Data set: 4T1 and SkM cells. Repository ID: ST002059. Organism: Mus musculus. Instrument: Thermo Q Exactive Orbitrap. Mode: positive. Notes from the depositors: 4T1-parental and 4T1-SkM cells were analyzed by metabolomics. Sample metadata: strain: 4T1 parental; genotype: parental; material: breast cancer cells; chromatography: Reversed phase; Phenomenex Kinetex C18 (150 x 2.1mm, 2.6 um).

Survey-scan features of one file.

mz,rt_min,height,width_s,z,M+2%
99.014,1.41,1.1e5,5,-,-
101.528,1.41,7.7e4,44,-,-
106.539,1.41,6.7e4,51,-,-
130.966,1.41,6.6e4,55,-,-
111.968,1.41,5.5e4,54,-,-
100.039,1.41,4.7e4,62,-,-
108.536,1.41,3.1e4,13,-,-
115.050,1.41,3.0e4,57,-,-
235.169,1.41,2.1e4,8,-,-
150.027,1.41,2.0e4,40,-,-
119.014,1.41,1.6e4,1,-,-
86.026,1.41,1.5e4,4,-,-
145.035,1.42,4.2e5,54,-,-
293.170,1.42,5.6e4,2,-,-
132.004,1.42,5.5e4,53,-,-
219.134,1.42,3.5e4,2,-,-
296.970,1.42,3.0e4,38,-,-
181.993,1.42,2.4e4,44,-,-
164.994,1.42,2.0e4,5,-,-
81.014,1.42,2.0e4,17,-,-
312.943,1.42,1.9e4,11,-,-
141.127,1.42,1.4e4,4,-,-
93.015,1.42,1.3e4,3,-,-
296.170,1.43,3.6e4,2,-,-
165.091,1.43,1.7e4,12,-,-
97.534,1.43,1.3e5,38,-,-
120.044,1.43,3.9e4,4,-,-
106.029,1.43,2.8e4,44,-,-
170.117,1.43,2.0e4,35,-,-
91.028,1.44,4.0e5,48,-,-
110.522,1.44,1.6e5,5,-,-
92.522,1.44,1.4e5,47,-,-
103.032,1.44,9.1e4,52,-,-
180.990,1.44,8.3e4,55,-,-
267.097,1.44,7.5e4,2,-,-
172.097,1.44,2.3e4,15,-,-
230.982,1.44,1.7e4,3,-,-
169.998,1.44,1.6e4,9,-,-
123.550,1.44,1.3e4,2,-,-
255.944,1.45,6.1e4,35,-,-
